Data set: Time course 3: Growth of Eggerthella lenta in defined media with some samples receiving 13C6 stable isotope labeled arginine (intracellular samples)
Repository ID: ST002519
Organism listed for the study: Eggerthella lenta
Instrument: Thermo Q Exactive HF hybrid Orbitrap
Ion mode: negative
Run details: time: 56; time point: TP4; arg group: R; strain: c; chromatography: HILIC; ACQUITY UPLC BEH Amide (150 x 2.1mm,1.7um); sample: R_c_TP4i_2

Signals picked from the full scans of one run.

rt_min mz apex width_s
6.86 300.8787 2.2e4 4
6.86 74.2212 1.7e4 4
6.86 116.0377 1.5e4 6
6.86 74.2224 1.4e4 4
6.87 718.6892 5.6e4 8
6.87 129.3728 5.3e4 3
6.87 128.5482 5.3e4 3
6.87 130.9310 3.4e4 5
6.87 759.6704 2.6e4 5
6.87 384.8406 2.4e4 9
6.87 233.9309 1.9e4 8
6.87 116.9970 1.8e4 7
6.89 801.6524 3.2e4 6
6.89 843.6315 2.7e4 5
6.89 758.6708 2.7e4 6
6.89 717.6909 2.3e4 6
6.91 91.0021 3.4e4 7
6.94 214.0489 9.5e4 4
6.94 491.1944 4.5e4 4
6.94 490.0662 2.3e4 4
6.94 538.7386 1.9e4 7
6.94 87.9254 1.6e4 3
6.94 313.9744 1.6e4 3
6.95 360.0994 1.7e5 4
6.95 89.0245 1.6e5 48
6.95 213.0100 1.2e5 4
6.95 186.0229 8.7e4 4
6.95 275.0101 8.5e4 4
6.95 321.0155 5.3e4 4
6.95 165.0226 3.9e4 10
6.95 454.7767 2.8e4 7
6.95 404.1097 2.2e4 3
6.95 128.0717 2.0e4 19
6.95 299.1380 2.0e4 4
6.95 293.1761 1.9e4 9
6.95 540.7360 1.8e4 6
6.95 404.9772 1.7e4 4
6.95 231.0126 1.7e4 5
6.95 103.9203 1.5e4 4
6.95 624.6979 1.4e4 5
6.95 317.0211 1.3e4 3
6.97 101.9338 1.1e5 6
6.97 176.0929 1.9e4 5
6.98 132.0125 3.8e4 14
6.99 99.9259 1.8e5 4
6.99 98.9393 9.5e4 5
6.99 286.8538 4.2e4 10
6.99 370.8152 3.9e4 8
6.99 100.9261 2.1e4 5
6.99 456.7746 1.8e4 8
6.99 158.0461 1.4e4 18
6.99 406.7692 1.3e4 10
7.00 90.9882 4.7e4 13
7.00 288.8512 2.3e4 10
7.00 372.8128 2.1e4 9
7.00 526.7746 1.4e4 6
7.02 61.9883 1.2e5 6
7.02 115.8977 8.4e4 5
7.02 100.9149 3.7e4 5
7.02 144.8914 3.1e4 5
7.02 368.8130 1.8e4 13
7.03 102.9320 6.4e4 7
7.03 442.8131 4.0e4 7
7.04 134.8652 6.8e4 7
7.04 100.9532 3.8e4 5
7.04 117.0436 1.7e4 7
7.04 128.0630 1.5e4 17
7.04 105.0194 1.4e4 10
7.05 116.9528 1.7e4 5
7.07 132.8679 1.1e5 6
7.07 200.8900 5.9e4 15
7.07 145.9498 5.3e4 9
7.07 136.8631 3.7e4 6
7.07 360.8514 2.8e4 7
7.07 444.8125 1.7e4 7
7.08 163.8975 1.3e5 5
7.08 328.8104 7.6e4 5
7.08 358.8515 6.1e4 12
7.08 144.9158 2.5e4 3
7.08 192.9003 2.1e4 3
7.08 190.8613 2.0e4 7
7.08 276.8901 1.8e4 7
7.08 348.8224 1.4e4 13
7.09 115.8977 1.5e5 5
7.09 100.9147 9.1e4 5
7.09 144.8912 7.8e4 5
7.09 165.8944 4.7e4 5
7.09 162.9399 2.2e4 10
7.09 124.9551 1.6e4 4
7.09 191.9324 1.3e4 15
7.09 173.8841 1.2e4 7
7.10 102.9320 1.6e5 4
7.10 136.9099 2.5e4 33
7.12 115.9433 1.8e5 5
7.12 89.0245 1.8e5 43
7.12 130.0510 1.7e5 14
7.12 180.0667 1.1e5 4
7.12 144.9548 1.0e5 6
7.12 115.9157 7.8e4 9
7.12 122.9756 4.6e4 6
